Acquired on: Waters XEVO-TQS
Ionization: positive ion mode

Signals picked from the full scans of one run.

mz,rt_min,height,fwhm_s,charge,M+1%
240.074,0.10,3.3e7,31,-,-
536.013,0.21,3.2e7,10,-,-
686.755,0.23,3.2e7,17,-,-
535.757,0.23,3.1e7,8,-,-
686.883,0.23,3.0e7,17,-,-
734.184,0.25,3.3e7,6,-,-
240.010,0.29,3.0e7,7,-,-
734.120,0.30,3.5e7,48,-,-
760.683,0.32,3.2e7,16,-,-
686.819,0.40,3.1e7,10,-,-
734.184,0.48,3.1e7,6,-,-
760.555,0.51,2.9e7,13,-,-
536.013,0.53,3.1e7,16,-,-
240.010,0.53,3.1e7,21,-,-
536.077,0.53,3.0e7,13,-,-
714.662,0.61,3.2e7,24,-,-
834.354,0.61,3.0e7,6,-,-
715.046,0.63,3.2e7,11,-,-
535.949,0.67,3.0e7,14,-,-
327.266,0.69,3.3e7,32,-,-
715.110,0.69,3.2e7,14,-,-
535.757,0.72,2.9e7,8,-,-
535.885,0.72,2.8e7,10,-,-
326.433,0.74,3.0e7,18,-,-
714.534,0.76,2.8e7,15,-,-
686.691,0.80,2.9e7,9,-,-
362.666,0.88,3.6e7,63,-,-
459.775,0.88,3.3e7,38,-,-
515.850,0.89,3.5e7,59,-,-
487.749,0.89,3.0e7,10,-,-
331.555,0.93,4.1e7,57,-,-
686.627,0.97,3.0e7,17,-,-
240.266,0.99,3.9e7,75,-,-
240.074,0.99,3.7e7,62,-,-
240.010,0.99,3.7e7,54,-,-
239.946,0.99,3.5e7,59,-,-
240.138,1.03,3.8e7,88,-,-
240.394,1.03,3.6e7,80,-,-
240.458,1.05,3.4e7,51,-,-
239.882,1.07,3.1e7,26,-,-
239.818,1.07,3.0e7,31,-,-
609.369,1.14,3.0e7,11,-,-
686.819,1.14,2.7e7,7,-,-
834.290,1.16,3.1e7,10,-,-
686.755,1.16,2.7e7,16,-,-
686.691,1.18,3.0e7,15,-,-
834.226,1.20,3.1e7,22,-,-
734.120,1.22,3.5e7,17,-,-
327.266,1.28,3.0e7,13,-,-
239.754,1.28,2.4e7,5,-,-
388.272,1.28,2.3e7,5,-,-
388.016,1.28,2.2e7,5,-,-
326.433,1.29,3.1e7,48,-,-
327.330,1.29,2.6e7,6,-,-
686.499,1.37,3.1e7,7,-,-
612.249,1.41,2.9e7,10,-,-
760.619,1.41,2.5e7,5,-,-
305.692,1.43,2.8e7,29,-,-
734.184,1.43,2.5e7,6,-,-
326.498,1.45,3.4e7,30,-,-
714.790,1.45,3.1e7,7,-,-
714.918,1.45,3.1e7,5,-,-
714.662,1.45,2.9e7,5,-,-
760.555,1.45,2.7e7,8,-,-
487.685,1.49,4.2e7,48,-,-
459.775,1.50,4.6e7,5,-,-
388.336,1.50,2.7e7,10,-,-
388.208,1.52,2.4e7,8,-,-
239.818,1.60,2.9e7,11,-,-
239.754,1.60,2.5e7,5,-,-
388.144,1.60,2.2e7,6,-,-
362.730,1.60,2.1e7,6,-,-
239.882,1.62,3.3e7,14,-,-
240.522,1.62,2.5e7,6,-,-
734.248,1.71,2.6e7,16,-,-
778.669,1.75,1.9e7,9,-,-
704.805,1.79,2.0e7,11,-,-
704.933,1.81,2.1e7,10,-,-
760.491,1.83,3.9e7,88,-,-
686.755,1.83,3.3e7,40,-,-
779.885,1.83,2.2e7,6,-,-
709.221,1.85,4.4e7,98,-,-
760.811,1.85,3.6e7,35,-,-
760.683,1.85,3.5e7,35,-,-
686.947,1.85,3.3e7,45,-,-
834.866,1.85,2.9e7,16,-,-
751.210,1.85,2.7e7,15,-,-
835.122,1.85,2.6e7,11,-,-
327.330,1.85,2.6e7,23,-,-
778.925,1.85,2.5e7,13,-,-
778.733,1.85,2.4e7,16,-,-
761.323,1.85,2.2e7,13,-,-
835.250,1.85,2.1e7,6,-,-
831.410,1.87,4.0e7,96,-,-
686.627,1.87,3.5e7,53,-,-
760.939,1.87,3.5e7,35,-,-
686.819,1.87,3.4e7,38,-,-
750.762,1.87,3.4e7,35,-,-
686.691,1.87,3.3e7,65,-,-
751.146,1.87,3.3e7,26,-,-
750.634,1.87,3.3e7,16,-,-
760.747,1.87,3.3e7,37,-,-
751.082,1.87,3.2e7,22,-,-
750.698,1.87,3.2e7,19,-,-
750.954,1.87,3.2e7,34,-,-
750.890,1.87,3.2e7,32,-,-
750.826,1.87,3.1e7,33,-,-
834.738,1.87,3.0e7,26,-,-
750.570,1.87,2.6e7,17,-,-
612.569,1.87,2.2e7,8,-,-
834.226,1.88,4.5e7,88,-,-
760.363,1.88,4.3e7,110,-,-
760.427,1.88,4.3e7,86,-,-
834.290,1.88,4.0e7,80,-,-
757.355,1.88,3.9e7,85,-,-
834.354,1.88,3.7e7,41,-,-
760.875,1.88,3.6e7,39,-,-
761.003,1.88,3.5e7,38,-,-
834.482,1.88,3.2e7,34,-,-
834.546,1.88,3.1e7,29,-,-
687.075,1.88,3.1e7,33,-,-
687.139,1.88,3.1e7,30,-,-
834.674,1.88,3.0e7,27,-,-
761.195,1.88,3.0e7,15,-,-
834.610,1.88,2.9e7,17,-,-
751.274,1.88,2.7e7,14,-,-
761.259,1.88,2.6e7,15,-,-
687.203,1.88,2.5e7,14,-,-
834.162,1.90,4.5e7,95,-,-
686.883,1.90,3.5e7,38,-,-
831.346,1.90,3.5e7,27,-,-
761.067,1.90,3.1e7,31,-,-
761.131,1.90,2.9e7,22,-,-
834.930,1.90,2.9e7,17,-,-
834.802,1.90,2.8e7,24,-,-
834.418,1.92,3.7e7,33,-,-
513.737,1.94,5.2e7,22,-,-
760.555,1.96,3.3e7,62,-,-
535.629,1.96,2.8e7,24,-,-
487.685,1.98,4.2e7,16,-,-
694.436,1.98,4.2e7,101,-,-
487.749,1.98,3.8e7,6,-,-
694.500,1.98,3.2e7,40,-,-
515.850,2.00,3.5e7,18,-,-
459.775,2.02,3.8e7,13,-,-
686.563,2.02,3.7e7,80,-,-
714.662,2.02,3.4e7,17,-,-
535.821,2.02,2.9e7,24,-,-
715.046,2.08,3.3e7,30,-,-
535.885,2.08,3.2e7,42,-,-
712.486,2.08,3.0e7,33,-,-
715.174,2.08,3.0e7,9,-,-
733.992,2.09,4.6e7,103,-,-
734.120,2.09,4.1e7,102,-,-
734.184,2.09,3.5e7,42,-,-
714.790,2.09,3.5e7,65,-,-
714.726,2.09,3.4e7,27,-,-
751.018,2.09,3.3e7,27,-,-
715.110,2.09,3.3e7,13,-,-
714.598,2.09,3.3e7,22,-,-
734.248,2.09,3.2e7,11,-,-
714.534,2.09,3.2e7,10,-,-
714.918,2.09,3.1e7,33,-,-
714.470,2.09,3.0e7,13,-,-
714.854,2.11,3.4e7,40,-,-
687.011,2.11,3.2e7,38,-,-
612.441,2.11,3.1e7,37,-,-
536.077,2.11,2.9e7,33,-,-
751.082,2.11,2.9e7,9,-,-
327.074,2.13,4.4e7,120,-,-
327.330,2.15,3.2e7,13,-,-
612.505,2.15,2.7e7,7,-,-
536.205,2.15,2.7e7,30,-,-
326.433,2.17,3.7e7,6,-,-
362.666,2.19,3.3e7,5,-,-
327.266,2.21,3.4e7,73,-,-
240.074,2.25,3.6e7,13,-,-
239.946,2.25,3.5e7,8,-,-
240.010,2.25,3.5e7,6,-,-
760.619,2.25,3.3e7,47,-,-
240.202,2.27,3.6e7,16,-,-
535.757,2.28,3.0e7,49,-,-
760.683,2.42,3.2e7,9,-,-
714.598,2.49,3.0e7,13,-,-
487.685,2.51,3.0e7,10,-,-
536.141,2.53,3.1e7,13,-,-
686.755,2.57,3.2e7,17,-,-
686.627,2.61,3.2e7,8,-,-
686.883,2.63,3.3e7,22,-,-
714.598,2.68,3.2e7,9,-,-
459.775,2.70,2.9e7,10,-,-
536.013,2.76,3.4e7,70,-,-
240.138,2.76,3.2e7,24,-,-
535.757,2.80,3.1e7,7,-,-
240.394,2.84,3.3e7,21,-,-
327.266,2.86,3.4e7,13,-,-
715.046,2.89,3.4e7,42,-,-
362.666,2.91,3.5e7,24,-,-
714.982,2.91,3.5e7,78,-,-
714.854,2.91,3.4e7,31,-,-
515.850,2.95,3.2e7,11,-,-
714.662,3.01,3.5e7,22,-,-
327.202,3.10,4.0e7,118,-,-
487.685,3.12,4.1e7,9,-,-
131.814,3.14,5.5e7,10,-,-
131.686,3.14,4.4e7,8,-,-
132.198,3.16,6.0e7,9,-,-
132.006,3.16,5.6e7,10,-,-
132.134,3.16,5.4e7,11,-,-
131.878,3.16,5.1e7,11,-,-
131.750,3.16,5.1e7,8,-,-
132.262,3.16,5.1e7,9,-,-
131.622,3.16,4.3e7,6,-,-
824.113,3.16,4.2e7,5,-,-
132.070,3.18,5.5e7,11,-,-
131.942,3.18,5.1e7,9,-,-
823.921,3.18,4.7e7,5,-,-
823.857,3.18,4.6e7,6,-,-
823.793,3.18,4.4e7,6,-,-
326.818,3.18,4.2e7,139,-,-
823.729,3.20,4.0e7,5,-,-
326.498,3.22,4.3e7,83,-,-
612.441,3.24,5.2e7,39,-,-
240.330,3.26,4.5e7,45,-,-
694.436,3.26,3.8e7,14,-,-
686.627,3.26,3.8e7,7,-,-
240.266,3.27,4.5e7,74,-,-
536.077,3.29,6.9e7,43,-,-
535.949,3.29,6.5e7,47,-,-
536.269,3.29,5.6e7,33,-,-
536.333,3.31,5.0e7,26,-,-
535.629,3.33,5.9e7,34,-,-
831.410,3.33,3.9e7,6,-,-
757.355,3.35,3.9e7,7,-,-
326.754,3.35,3.9e7,13,-,-
536.013,3.37,6.9e7,42,-,-
535.885,3.37,6.8e7,45,-,-
535.821,3.37,6.5e7,42,-,-
535.757,3.37,6.5e7,43,-,-
513.737,3.37,5.2e7,70,-,-
240.074,3.37,4.4e7,50,-,-
612.569,3.37,3.8e7,7,-,-
536.909,3.37,3.7e7,8,-,-
609.369,3.39,6.5e7,70,-,-
536.205,3.39,6.0e7,42,-,-
535.501,3.39,4.9e7,29,-,-
536.397,3.39,4.8e7,23,-,-
240.202,3.39,4.8e7,61,-,-
240.138,3.39,4.6e7,27,-,-
240.394,3.39,4.6e7,15,-,-
760.427,3.39,4.2e7,13,-,-
487.685,3.39,4.2e7,16,-,-
686.563,3.39,4.1e7,11,-,-
612.633,3.39,3.8e7,10,-,-
535.693,3.41,6.2e7,39,-,-
612.377,3.41,5.7e7,110,-,-
535.565,3.41,5.4e7,33,-,-
487.621,3.41,4.7e7,91,-,-
536.461,3.41,4.4e7,17,-,-
712.422,3.41,4.1e7,109,-,-
536.525,3.41,3.7e7,5,-,-
686.755,3.41,3.7e7,13,-,-
536.141,3.43,6.1e7,48,-,-
612.697,3.43,3.7e7,10,-,-
612.505,3.45,4.5e7,26,-,-
750.762,3.48,8.3e7,5,-,-
733.736,3.54,4.4e7,22,-,-
714.982,3.62,1.3e8,38,-,-
715.110,3.62,1.3e8,35,-,-
714.534,3.62,1.3e8,34,-,-
715.046,3.62,1.3e8,39,-,-
714.598,3.62,1.3e8,37,-,-
714.662,3.62,1.3e8,38,-,-
714.918,3.62,1.3e8,38,-,-
714.854,3.62,1.3e8,38,-,-
714.790,3.62,1.3e8,38,-,-
714.726,3.62,1.3e8,38,-,-
714.278,3.62,6.3e7,21,-,-
730.152,3.62,5.8e7,22,-,-
733.608,3.62,4.9e7,18,-,-
733.672,3.62,4.9e7,22,-,-
733.864,3.62,4.5e7,17,-,-
716.454,3.62,4.4e7,5,-,-
733.992,3.62,4.3e7,8,-,-
733.928,3.62,3.9e7,16,-,-
715.302,3.64,1.3e8,32,-,-
715.238,3.64,1.3e8,33,-,-
715.174,3.64,1.3e8,35,-,-
714.470,3.64,1.3e8,34,-,-
715.366,3.64,1.3e8,24,-,-
714.406,3.64,1.3e8,27,-,-
715.430,3.64,1.3e8,19,-,-
715.494,3.64,1.2e8,13,-,-
715.622,3.64,1.1e8,11,-,-
714.342,3.64,1.1e8,13,-,-
715.686,3.64,1.1e8,19,-,-
715.558,3.64,1.1e8,14,-,-
715.814,3.64,1.1e8,18,-,-
715.750,3.64,1.1e8,21,-,-
715.878,3.64,1.0e8,19,-,-
715.942,3.64,1.0e8,19,-,-
716.006,3.64,1.0e8,19,-,-
716.070,3.64,9.6e7,14,-,-
716.134,3.64,8.8e7,24,-,-
716.198,3.64,8.4e7,14,-,-
716.262,3.64,6.7e7,21,-,-
716.326,3.64,6.0e7,15,-,-
716.390,3.64,5.6e7,6,-,-
733.800,3.64,4.6e7,22,-,-
513.737,3.64,3.9e7,13,-,-
834.162,3.77,3.8e7,21,-,-
327.202,3.92,4.0e7,33,-,-
327.266,3.92,3.6e7,38,-,-
760.491,3.92,3.5e7,19,-,-
757.355,3.94,4.0e7,23,-,-
750.954,3.94,3.8e7,21,-,-
750.762,3.94,3.7e7,8,-,-
709.221,3.96,4.4e7,19,-,-
712.422,4.00,4.3e7,270,-,-
609.369,4.21,4.0e7,163,-,-
513.737,4.23,3.6e7,18,-,-
686.755,4.25,3.1e7,6,-,-
834.290,4.32,3.1e7,16,-,-
834.354,4.34,3.1e7,18,-,-
240.266,4.36,3.7e7,22,-,-
331.555,4.40,3.4e7,16,-,-
760.555,4.44,3.0e7,9,-,-
240.330,4.46,3.5e7,9,-,-
240.074,4.47,3.0e7,7,-,-
362.666,4.59,3.1e7,51,-,-
535.821,4.63,2.8e7,19,-,-
612.377,4.68,3.3e7,47,-,-
240.202,4.68,3.3e7,30,-,-
760.555,4.72,3.1e7,39,-,-
513.737,4.80,3.6e7,87,-,-
240.330,4.80,3.4e7,14,-,-
709.221,4.82,3.8e7,30,-,-
686.819,4.82,3.0e7,19,-,-
327.266,4.82,3.0e7,19,-,-
686.563,4.87,3.7e7,130,-,-
686.627,4.95,3.2e7,89,-,-
240.138,4.97,3.8e7,42,-,-
240.266,4.97,3.4e7,46,-,-
709.221,5.01,3.1e7,8,-,-
240.330,5.08,3.3e7,113,-,-
686.755,5.08,3.1e7,29,-,-
331.555,5.10,3.5e7,18,-,-
240.010,5.10,3.2e7,15,-,-
834.290,5.10,3.2e7,53,-,-
240.074,5.12,3.3e7,67,-,-
515.850,5.16,3.2e7,22,-,-
536.077,5.16,3.0e7,30,-,-
487.685,5.18,3.1e7,21,-,-
714.662,5.18,3.1e7,26,-,-
535.757,5.18,2.8e7,16,-,-
715.110,5.31,2.8e7,14,-,-
686.691,5.37,3.1e7,14,-,-
612.441,5.45,2.9e7,14,-,-
686.947,5.46,2.8e7,6,-,-
834.354,5.48,3.0e7,19,-,-
239.946,5.54,2.8e7,10,-,-
487.685,5.56,3.3e7,8,-,-
715.046,5.62,3.3e7,82,-,-
686.883,5.64,3.0e7,19,-,-
714.662,5.69,3.2e7,74,-,-
715.110,5.69,3.1e7,16,-,-
240.010,5.69,2.8e7,16,-,-
760.555,5.79,3.3e7,18,-,-
535.757,5.83,3.1e7,19,-,-
326.433,5.83,3.1e7,15,-,-
686.755,5.88,3.0e7,13,-,-
362.666,5.88,2.9e7,11,-,-
327.266,5.90,3.3e7,30,-,-
240.074,5.92,3.3e7,22,-,-
240.394,5.94,3.1e7,41,-,-
760.747,5.96,3.1e7,25,-,-
834.418,5.98,3.0e7,8,-,-
709.221,6.00,3.3e7,19,-,-
714.598,6.05,3.0e7,37,-,-
612.441,6.11,2.9e7,14,-,-
536.013,6.17,3.3e7,47,-,-
760.555,6.19,3.0e7,10,-,-
715.110,6.21,3.1e7,38,-,-
240.138,6.24,3.4e7,73,-,-
734.184,6.24,3.0e7,11,-,-
686.691,6.32,3.2e7,29,-,-
487.685,6.32,3.1e7,29,-,-
515.850,6.32,3.0e7,16,-,-
536.077,6.32,2.9e7,8,-,-
513.737,6.34,3.5e7,22,-,-
240.074,6.34,3.0e7,11,-,-
760.555,6.36,3.5e7,33,-,-
240.010,6.36,3.0e7,7,-,-
327.266,6.44,3.4e7,49,-,-
362.666,6.47,3.3e7,21,-,-
757.355,6.49,3.8e7,193,-,-
686.627,6.49,3.4e7,46,-,-
487.685,6.49,3.2e7,35,-,-
686.883,6.49,3.1e7,14,-,-
734.184,6.49,3.0e7,11,-,-
